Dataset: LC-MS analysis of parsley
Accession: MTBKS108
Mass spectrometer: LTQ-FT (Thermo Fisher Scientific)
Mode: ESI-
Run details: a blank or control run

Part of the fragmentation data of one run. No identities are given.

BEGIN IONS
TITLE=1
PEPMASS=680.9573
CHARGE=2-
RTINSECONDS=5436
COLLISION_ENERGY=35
255.3591 50
278.2338 28
279.3286 100
280.9413 53
295.3413 32
331.1038 89
358.3729 34
368.9896 52
381.0754 98
407.4706 37
430.9993 62
451.5190 29
499.5081 26
525.0320 52
536.6284 32
593.4004 27
595.9763 42
601.7351 63
609.2385 29
613.1525 76
620.2254 55
623.8473 33
637.3777 62
645.0123 39
661.0550 33
662.2173 96
662.9993 89
663.7614 39
END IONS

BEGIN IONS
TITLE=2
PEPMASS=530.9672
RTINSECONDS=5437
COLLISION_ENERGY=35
168.9457 24
219.0919 17
231.9662 11
269.0812 23
281.0449 96
301.0334 12
331.0350 68
343.0122 19
349.3934 24
380.8982 18
426.4441 19
429.2939 18
454.4565 44
457.4078 12
463.2337 43
466.9910 15
473.3116 27
476.4448 15
484.4239 48
485.1231 19
486.5851 12
494.0497 24
495.8426 16
497.7344 17
501.1260 14
511.1111 39
512.5648 100
513.3638 65
END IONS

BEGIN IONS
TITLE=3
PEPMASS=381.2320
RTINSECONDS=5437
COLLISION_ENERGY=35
118.9970 13
123.0467 5
127.0269 4
168.8654 19
181.1147 3
183.1620 3
213.2631 8
221.0562 5
230.8348 17
253.1377 3
266.8686 3
277.2899 4
281.0396 5
293.1257 7
305.2850 2
308.1849 2
313.3250 18
321.3222 9
323.2824 17
331.2720 8
333.3522 23
335.1292 19
336.1534 9
337.2999 94
341.9854 5
345.3634 7
363.2721 100
365.3470 6
END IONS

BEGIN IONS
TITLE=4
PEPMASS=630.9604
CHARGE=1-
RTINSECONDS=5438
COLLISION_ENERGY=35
266.9892 9
268.7060 12
281.0518 51
319.0990 25
325.3449 9
330.9738 14
332.0532 11
342.1120 8
353.2618 15
369.2917 21
380.9941 14
382.7042 8
389.3422 12
413.9384 10
431.0653 12
432.0554 11
487.5571 9
540.5950 11
557.2607 8
567.3378 14
573.3085 11
584.1866 33
592.3593 8
596.2387 13
601.1313 14
610.9401 8
612.9864 100
613.8215 7
END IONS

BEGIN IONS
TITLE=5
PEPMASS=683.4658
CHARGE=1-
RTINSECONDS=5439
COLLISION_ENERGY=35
241.1706 4
253.1780 12
255.2941 43
275.1371 5
277.2100 100
397.2361 3
421.1710 5
423.4180 11
431.0838 4
445.2546 7
493.7298 2
539.2520 2
599.2183 4
616.1547 3
621.2086 3
623.5322 6
625.6459 2
627.4897 3
636.9228 11
639.5317 5
647.4783 5
655.1819 5
662.7964 7
664.2734 6
665.3839 9
666.3127 2
681.5482 5
END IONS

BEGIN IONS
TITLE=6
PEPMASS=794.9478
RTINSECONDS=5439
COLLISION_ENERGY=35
538.3232 3
730.8859 100
747.9206 2
748.6290 14
751.1259 4
774.9830 2
END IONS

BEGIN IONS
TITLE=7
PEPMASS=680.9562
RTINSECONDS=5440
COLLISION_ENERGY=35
219.0334 29
251.2042 15
279.0476 40
324.2590 14
331.1612 31
355.2903 11
369.0523 28
381.1263 32
384.1095 14
407.5003 17
423.4603 17
431.0777 25
475.3962 12
480.0450 20
481.1085 32
506.4283 11
553.4687 15
584.4484 18
608.6761 18
612.0385 30
613.3366 16
620.9185 19
636.5585 20
644.5467 63
662.0739 100
663.3537 57
665.3188 21
673.3491 19
END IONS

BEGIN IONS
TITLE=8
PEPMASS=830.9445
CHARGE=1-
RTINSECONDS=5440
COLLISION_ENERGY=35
269.2289 36
281.1133 29
381.0672 50
419.2907 100
468.3294 29
481.3558 19
488.3808 46
500.1292 18
530.7996 19
553.1406 60
577.6514 66
581.0818 35
615.3914 26
630.7866 22
634.4257 20
638.2890 37
690.1746 44
699.1392 27
746.1193 40
747.0530 27
758.2374 16
770.3104 56
782.5523 16
784.1407 85
798.6645 22
801.3447 23
811.7722 70
815.2358 38
END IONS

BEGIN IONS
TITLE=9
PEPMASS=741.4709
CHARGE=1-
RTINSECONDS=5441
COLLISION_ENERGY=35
253.2322 3
277.3083 13
279.2021 3
505.2308 100
END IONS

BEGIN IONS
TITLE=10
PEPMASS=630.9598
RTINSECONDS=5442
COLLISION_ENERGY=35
212.7880 14
219.0462 19
281.0078 100
319.2321 25
330.9146 39
346.2236 13
361.8144 16
368.9780 40
381.1287 39
399.0737 17
413.3923 15
431.3074 28
440.4573 16
475.5798 9
526.7862 14
539.9977 14
559.2311 25
567.4429 9
569.4451 14
570.7444 12
572.3773 15
584.3257 62
586.3135 11
587.2125 21
589.1955 9
597.2020 9
612.3568 54
613.6233 17
END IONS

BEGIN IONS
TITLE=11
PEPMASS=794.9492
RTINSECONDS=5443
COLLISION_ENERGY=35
731.0552 100
748.5976 26
775.1355 3
END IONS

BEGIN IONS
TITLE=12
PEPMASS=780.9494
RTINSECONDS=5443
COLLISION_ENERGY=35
281.0093 25
331.2127 13
344.3337 6
368.9765 12
397.2900 10
436.3855 6
473.5704 9
480.9424 14
494.2305 10
602.9673 11
667.8362 8
677.0540 10
700.4676 14
701.8055 11
706.4016 11
716.6862 25
718.3207 14
720.5287 11
734.1781 20
735.3695 12
736.2703 16
737.7906 33
742.5637 13
744.4945 12
758.8619 7
760.6667 12
762.6983 100
763.5101 6
END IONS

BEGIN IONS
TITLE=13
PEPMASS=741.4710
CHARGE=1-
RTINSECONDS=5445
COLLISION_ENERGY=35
277.2458 14
279.2094 3
505.3579 100
END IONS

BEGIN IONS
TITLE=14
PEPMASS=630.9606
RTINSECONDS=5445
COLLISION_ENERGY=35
253.1237 10
257.2986 9
279.2842 26
281.0744 34
295.2692 10
325.0383 9
331.0063 60
381.0193 20
397.6721 18
431.1300 47
461.4147 11
481.1949 34
501.4424 11
551.4360 20
563.8758 24
567.2507 21
570.4931 10
571.5023 15
577.7097 12
584.1567 15
584.8377 22
586.5670 40
587.5117 28
595.6942 11
597.6625 25
611.3063 12
612.5493 100
613.4768 26
END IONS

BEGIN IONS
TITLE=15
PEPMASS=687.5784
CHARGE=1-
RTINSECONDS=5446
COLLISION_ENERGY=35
271.0870 2
353.1653 2
395.4409 3
607.4588 2
625.3765 4
641.6368 100
651.4888 5
655.6978 2
667.1889 6
669.5568 6
END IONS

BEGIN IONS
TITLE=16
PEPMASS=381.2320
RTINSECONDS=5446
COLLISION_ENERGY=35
118.9757 13
123.0501 6
167.1217 4
168.9824 9
207.1192 2
231.1330 5
251.1049 8
252.1804 4
253.2964 4
267.0812 10
297.2914 6
319.3251 28
321.3431 24
323.3557 6
333.3961 3
335.1820 14
337.3992 100
339.3526 5
345.2769 7
353.2221 5
354.1019 7
361.1724 6
363.2384 90
364.2071 14
367.4400 2
END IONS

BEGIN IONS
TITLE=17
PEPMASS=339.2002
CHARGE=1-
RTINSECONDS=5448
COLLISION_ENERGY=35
170.0993 6
182.9565 100
184.0255 11
198.0196 14
239.2563 3
267.1484 3
275.2256 5
277.3236 3
279.0934 2
321.2613 17
323.1974 3
END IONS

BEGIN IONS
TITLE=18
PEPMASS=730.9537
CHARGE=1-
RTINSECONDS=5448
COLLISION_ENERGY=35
268.8943 12
271.9596 11
280.7279 10
319.1191 12
331.1448 51
350.3101 8
381.2803 26
418.8506 13
431.0407 29
465.3715 7
475.5349 23
480.8750 9
530.9994 19
581.0098 19
606.8582 9
653.3566 13
662.1103 8
663.1853 12
665.0610 9
667.5660 24
680.6409 10
684.2317 21
686.5641 11
696.5477 11
701.2906 9
711.1634 18
712.4298 100
713.6364 24
END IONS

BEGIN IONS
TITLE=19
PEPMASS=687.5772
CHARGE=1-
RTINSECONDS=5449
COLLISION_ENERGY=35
303.2940 2
313.0090 4
331.2769 4
367.3881 3
484.1956 3
555.0162 4
603.2658 3
619.1586 2
641.7109 100
643.4511 5
650.9038 3
651.5403 3
666.8533 2
669.4335 3
END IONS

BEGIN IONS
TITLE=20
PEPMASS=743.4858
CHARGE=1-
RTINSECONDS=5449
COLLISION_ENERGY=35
255.1026 6
279.3431 8
281.2781 3
413.4315 2
442.8323 2
507.4814 25
508.3386 26
509.3544 33
681.0287 100
699.0503 4
700.8586 3
701.7711 5
725.1763 5
727.7703 2
END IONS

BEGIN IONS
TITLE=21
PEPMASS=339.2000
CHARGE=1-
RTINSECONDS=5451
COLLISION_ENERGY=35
169.8984 4
182.9893 100
184.0661 7
196.9794 4
197.9837 11
239.1417 3
275.2842 8
281.2913 3
295.2379 11
321.2663 20
323.3592 3
END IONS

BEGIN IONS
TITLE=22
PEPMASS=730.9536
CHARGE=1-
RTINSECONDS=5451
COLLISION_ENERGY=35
218.9780 14
269.1344 15
279.3040 17
281.0537 33
331.0218 65
381.0701 54
431.1673 61
447.2215 13
480.8628 16
482.0842 27
495.5621 23
507.2427 23
531.3115 71
533.5579 23
541.2935 42
546.4045 19
602.4563 16
608.8858 18
644.2006 12
657.0280 13
684.1337 100
694.0278 13
694.8120 30
702.8641 35
703.8528 11
712.6730 36
713.5220 67
714.7670 46
END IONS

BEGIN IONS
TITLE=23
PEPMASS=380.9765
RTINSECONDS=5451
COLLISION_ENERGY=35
119.0129 6
122.9916 5
169.0715 9
211.9483 3
219.1420 5
223.1155 11
226.2298 4
231.0531 8
237.2634 3
253.0825 5
281.2838 7
293.3048 4
296.9751 3
308.2847 4
314.9141 4
319.1828 20
320.9011 11
323.2293 9
331.2013 3
333.3824 3
335.2802 15
337.2476 100
338.2942 3
339.1383 7
353.3545 9
362.3219 32
363.3539 68
365.0767 3
END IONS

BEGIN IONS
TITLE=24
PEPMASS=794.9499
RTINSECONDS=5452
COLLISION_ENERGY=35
730.9852 100
734.9947 3
748.5168 16
750.7656 2
774.8923 5
END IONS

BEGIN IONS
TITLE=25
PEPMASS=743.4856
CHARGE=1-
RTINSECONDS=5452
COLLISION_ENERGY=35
279.2793 11
391.4714 2
414.4726 2
483.9160 4
507.1899 20
508.3312 46
509.3112 41
574.9225 2
671.3420 3
681.0357 100
699.0928 4
725.0103 4
727.3489 9
728.5853 2
END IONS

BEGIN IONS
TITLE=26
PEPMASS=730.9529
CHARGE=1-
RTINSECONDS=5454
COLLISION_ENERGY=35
218.9571 26
268.8685 68
280.9365 100
285.0824 18
309.0500 12
331.0844 85
347.2889 48
368.9524 35
381.2544 15
403.2601 28
441.0338 17
450.4865 14
469.0522 44
481.2217 41
495.0453 42
530.0870 24
544.0486 23
584.5721 15
596.3203 41
659.0516 16
667.4390 46
675.3706 15
685.4875 20
686.5009 15
710.3461 16
712.4480 61
713.3201 84
715.0416 16
END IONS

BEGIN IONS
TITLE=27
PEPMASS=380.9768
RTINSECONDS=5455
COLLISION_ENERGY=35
118.9448 17
165.2166 4
210.0424 2
226.0060 2
230.9869 7
255.2386 5
267.2836 14
269.1535 3
279.1183 3
293.1355 14
303.0036 4
312.2439 5
313.2490 14
319.1761 24
322.0974 4
325.3241 10
333.3835 10
334.2230 2
335.9733 19
337.3396 100
345.4099 8
351.1850 7
352.4001 3
353.1717 10
362.6825 20
363.2997 83
365.3469 6
END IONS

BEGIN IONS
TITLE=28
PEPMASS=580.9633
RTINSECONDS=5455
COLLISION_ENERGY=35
267.2512 10
280.8610 23
331.1097 31
359.2797 19
365.1976 15
381.3040 22
429.2905 10
431.0715 10
437.1130 11
437.8472 12
443.4808 23
453.5568 12
479.3651 11
492.9932 17
512.3815 19
519.0604 15
519.6761 32
520.3936 13
522.7326 11
534.6426 36
535.3940 17
536.6547 17
537.6378 20
543.2786 13
552.5886 19
561.8524 18
562.4887 100
563.4489 78
END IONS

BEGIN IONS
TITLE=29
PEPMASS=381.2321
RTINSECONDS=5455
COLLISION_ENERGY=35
118.8799 32
123.0945 6
169.0492 9
231.0323 12
233.0336 6
253.1823 26
254.8746 3
267.1543 17
277.3091 11
293.2335 12
305.0606 6
309.1646 8
317.1879 5
319.3829 20
321.2704 45
331.2553 23
332.9523 4
333.6843 3
335.1758 27
337.3488 100
339.0567 20
340.8749 10
343.2181 3
345.3357 15
351.6694 8
361.6637 16
363.2632 90
364.0892 3
END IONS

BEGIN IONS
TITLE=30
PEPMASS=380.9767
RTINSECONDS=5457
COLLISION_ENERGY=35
118.8865 20
122.9181 6
169.1507 14
170.1747 3
198.7893 6
221.2030 12
231.0277 14
236.2421 4
251.1172 12
253.1642 3
255.3058 10
266.2120 5
267.1778 11
280.0372 4
297.0703 6
309.2944 4
310.9184 4
318.8340 11
321.1370 20
321.7420 3
325.1191 4
331.0428 5
336.2752 14
337.3852 65
345.3254 16
346.0804 3
362.1008 28
363.2105 100
END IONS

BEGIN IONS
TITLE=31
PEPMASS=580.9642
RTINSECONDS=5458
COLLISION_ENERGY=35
269.1506 10
280.9613 42
318.9980 9
325.1047 11
330.9410 34
355.2011 25
359.2479 8
381.1971 10
411.4188 15
427.2189 10
430.9289 8
439.4199 9
445.3394 17
452.5424 13
493.2610 9
513.2827 14
518.6053 11
519.5475 13
521.2260 47
527.5537 26
534.2487 16
534.9182 27
536.1456 43
537.5533 84
544.3442 18
545.2175 24
562.4803 56
563.4816 100
END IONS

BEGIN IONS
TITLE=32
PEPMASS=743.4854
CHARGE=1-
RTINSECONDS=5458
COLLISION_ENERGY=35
253.3022 2
255.2810 7
277.1957 4
278.8523 6
280.0057 6
484.2566 4
507.3422 27
508.4084 42
509.4958 27
665.3983 2
673.4108 2
681.0388 100
699.3365 2
700.7206 4
709.3392 3
725.2514 4
726.4363 7
727.8115 3
END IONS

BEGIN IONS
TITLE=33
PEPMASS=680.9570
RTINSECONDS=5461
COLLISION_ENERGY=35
258.8938 22
277.3125 31
279.1308 48
281.0440 42
318.9862 32
330.8677 45
369.3278 66
380.9722 30
399.4590 17
419.2971 25
420.3425 17
459.3833 16
480.9970 57
504.3470 16
523.4631 38
527.0319 25
592.3773 16
608.9568 17
618.3708 23
620.4680 22
623.5831 23
636.0435 30
637.2995 28
638.3198 24
640.7669 26
644.1382 19
662.3126 100
663.3127 64
END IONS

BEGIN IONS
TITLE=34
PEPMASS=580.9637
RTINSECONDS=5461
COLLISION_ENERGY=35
203.1093 10
253.3198 13
280.9576 42
300.2253 9
331.0518 8
351.2900 13
380.9523 29
431.3277 7
465.3264 15
478.5393 8
482.3791 7
487.7645 7
519.4026 13
520.5407 13
521.7007 21
522.7874 11
523.7055 8
534.2831 11
535.3122 25
536.4617 14
537.4150 25
539.3392 9
540.0764 9
548.1298 7
562.3676 30
563.3224 100
564.4940 10
571.0775 12
END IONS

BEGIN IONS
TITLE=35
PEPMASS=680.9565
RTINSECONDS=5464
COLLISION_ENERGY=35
280.9821 49
287.3419 30
331.0620 78
349.2264 30
381.1555 39
403.2653 26
418.9713 28
431.1635 34
465.4105 32
466.2708 32
481.1010 64
503.2985 32
531.0714 56
535.3554 33
536.2141 35
547.3297 26
590.1083 24
590.9582 30
603.1851 35
620.6105 38
621.3749 53
623.4155 63
634.3474 34
636.7604 100
662.4002 93
663.7003 84
671.5811 60
673.7958 26
END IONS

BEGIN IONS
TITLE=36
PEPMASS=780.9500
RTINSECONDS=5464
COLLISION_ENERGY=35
269.0696 19
281.0502 40
299.3057 12
331.1353 22
408.9014 8
456.2776 9
481.8339 8
527.3815 6
531.1385 9
533.7159 8
620.4305 7
637.3607 7
663.0229 7
674.1768 7
693.5211 9
703.6163 15
712.0384 11
717.0560 6
718.7894 8
734.2243 18
734.8657 15
736.4888 11
740.9116 7
743.3630 7
744.4825 10
760.8870 7
762.3434 100
763.7393 7
END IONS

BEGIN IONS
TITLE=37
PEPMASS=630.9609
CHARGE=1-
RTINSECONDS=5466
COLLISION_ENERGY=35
219.1122 21
266.2543 26
280.9770 74
319.0692 33
331.0303 42
347.0823 27
359.8865 21
369.0687 28
380.9053 100
382.0622 57
423.2581 38
431.2623 36
467.1180 44
480.9816 20
486.9352 36
511.3026 23
551.5518 65
568.3235 27
570.2971 46
571.3443 20
572.1086 30
584.1019 54
585.0995 96
593.3356 27
598.2690 24
599.5853 41
612.2292 64
613.2603 38
END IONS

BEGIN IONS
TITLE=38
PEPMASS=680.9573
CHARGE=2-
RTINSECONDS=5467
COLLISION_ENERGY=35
279.2690 32
280.9550 43
318.5980 36
331.1476 36
338.2344 41
355.1288 64
368.9516 30
371.2006 24
403.3682 37
405.7145 25
426.4441 38
431.0182 51
434.4661 48
447.1184 27
453.9963 33
506.9450 47
531.3184 35
548.5611 23
556.5622 27
594.6999 22
618.6131 44
636.2141 72
637.3770 40
646.9080 38
661.1482 23
662.2407 100
663.1251 32
671.4448 95
END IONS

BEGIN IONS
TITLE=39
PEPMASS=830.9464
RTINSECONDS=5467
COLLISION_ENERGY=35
253.0311 21
269.1247 35
318.9681 33
367.2802 23
380.1820 20
397.2238 15
431.0358 19
454.1621 64
455.3194 36
504.3289 44
508.9992 14
543.3647 21
553.2793 84
617.9985 28
646.8707 38
675.3857 19
738.3738 30
740.3779 30
746.4638 34
756.1191 41
758.5399 18
770.5145 95
772.1395 16
784.5257 72
787.9719 46
811.2728 80
812.1321 100
813.7016 32
END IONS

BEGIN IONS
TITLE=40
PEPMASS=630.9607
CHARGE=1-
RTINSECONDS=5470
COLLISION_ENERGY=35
269.0410 19
280.9586 72
319.0449 33
337.3286 14
339.6814 15
341.3680 12
380.8874 79
397.8112 12
415.1345 29
431.3257 14
443.4044 34
463.2405 13
489.6844 12
495.9041 41
498.4141 18
500.7266 18
539.5138 12
561.8819 15
571.9725 23
583.9783 42
584.9794 39
586.2493 34
588.6010 32
592.3421 15
595.3893 22
611.1740 24
612.0833 54
613.1099 100
END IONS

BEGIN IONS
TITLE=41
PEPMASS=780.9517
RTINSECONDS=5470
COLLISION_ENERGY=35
280.9947 35
331.1660 30
372.3343 12
381.0644 33
395.2266 13
407.7934 12
430.9722 10
432.2982 11
435.5312 10
441.4790 27
477.6709 30
522.4222 12
533.0184 17
555.1586 10
590.2210 12
636.5884 10
668.8184 24
677.4976 19
687.8524 10
698.1519 14
706.6544 17
720.7209 17
724.4467 21
736.9236 11
742.0090 24
760.2628 38
762.4749 100
766.1109 12
END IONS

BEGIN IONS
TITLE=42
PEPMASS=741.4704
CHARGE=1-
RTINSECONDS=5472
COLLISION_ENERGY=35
277.2405 9
413.2473 2
505.2313 100
723.6050 2
END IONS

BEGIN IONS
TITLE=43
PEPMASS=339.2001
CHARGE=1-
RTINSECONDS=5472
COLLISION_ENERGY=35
169.9599 5
182.9381 100
183.9869 10
197.0086 2
197.9865 12
211.0958 2
225.0870 3
239.0918 4
267.2104 2
275.3315 6
279.2995 3
321.2417 23
323.3403 4
END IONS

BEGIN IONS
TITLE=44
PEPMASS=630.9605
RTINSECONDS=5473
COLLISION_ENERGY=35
279.0748 26
281.1183 100
311.3260 10
319.2909 19
331.0040 64
359.1687 11
369.3218 10
370.3793 12
381.1570 40
407.2878 9
431.1017 33
434.0192 17
447.2332 15
480.9675 69
490.2904 10
541.3524 14
555.2451 13
557.8273 10
559.1970 14
567.4218 9
569.4276 25
573.5149 12
584.6357 16
585.3842 32
594.6146 9
598.5806 12
612.5294 95
613.5897 42
END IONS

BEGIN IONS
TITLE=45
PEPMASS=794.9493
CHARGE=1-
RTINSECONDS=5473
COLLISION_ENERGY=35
731.0165 100
733.3741 3
748.4678 9
774.9863 2
776.6736 4
END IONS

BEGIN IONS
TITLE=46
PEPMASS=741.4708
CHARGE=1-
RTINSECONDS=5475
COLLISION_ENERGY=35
277.2667 12
505.3599 100
END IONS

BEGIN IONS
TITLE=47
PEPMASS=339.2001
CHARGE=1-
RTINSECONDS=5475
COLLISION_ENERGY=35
170.0795 3
183.0526 100
184.0437 10
197.0672 2
198.1277 10
225.1096 2
239.1838 3
267.0611 3
275.2945 5
293.3419 2
295.2552 13
311.2035 2
321.2855 19
END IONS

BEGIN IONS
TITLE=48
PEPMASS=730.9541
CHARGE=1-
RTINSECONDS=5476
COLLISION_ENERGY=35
255.1488 24
269.0526 17
270.2208 17
281.1058 42
331.0762 58
335.2804 36
381.0408 59
418.9835 23
429.2225 22
431.1622 21
468.9618 20
481.1285 27
495.4383 61
530.8064 13
581.2711 25
634.4892 20
635.9199 23
643.0291 17
650.8339 19
663.1354 28
684.5392 68
685.3665 42
686.6081 55
694.2671 15
711.1798 25
712.9471 100
714.7004 21
715.4960 19
END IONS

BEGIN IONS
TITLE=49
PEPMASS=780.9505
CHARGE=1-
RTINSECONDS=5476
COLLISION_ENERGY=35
269.0282 22
285.1251 17
369.0413 10
371.1720 10
381.0530 14
428.6845 21
485.1140 12
495.6614 33
512.6249 10
517.1235 14
580.7331 31
583.5710 11
610.1257 11
648.6747 11
656.4907 24
714.4029 14
717.3846 16
720.4273 22
734.3735 33
736.2636 38
736.9555 17
741.9019 17
743.0372 35
750.4875 11
761.0354 17
762.4357 100
763.4871 29
771.6003 24
END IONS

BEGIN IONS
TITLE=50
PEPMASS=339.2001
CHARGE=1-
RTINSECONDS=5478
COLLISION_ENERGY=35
170.0928 3
182.9573 100
184.0491 9
198.1337 10
224.9751 3
239.1021 3
253.1052 5
275.3070 6
295.2738 8
321.2078 17
323.3959 4
END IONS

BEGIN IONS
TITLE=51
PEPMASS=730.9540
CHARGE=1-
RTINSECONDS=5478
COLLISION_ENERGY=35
279.2843 50
281.0541 40
319.0303 21
331.0685 83
343.3673 25
362.1353 41
380.9744 100
419.2833 42
447.4370 56
481.0031 85
482.7438 24
495.3281 36
531.2299 36
582.3924 25
601.1620 25
609.3069 32
647.1146 28
650.5551 28
651.6681 24
662.2797 54
667.3832 20
684.1931 89
687.4852 49
691.2065 40
712.4724 48
715.4111 32
716.7938 33
725.4568 25
END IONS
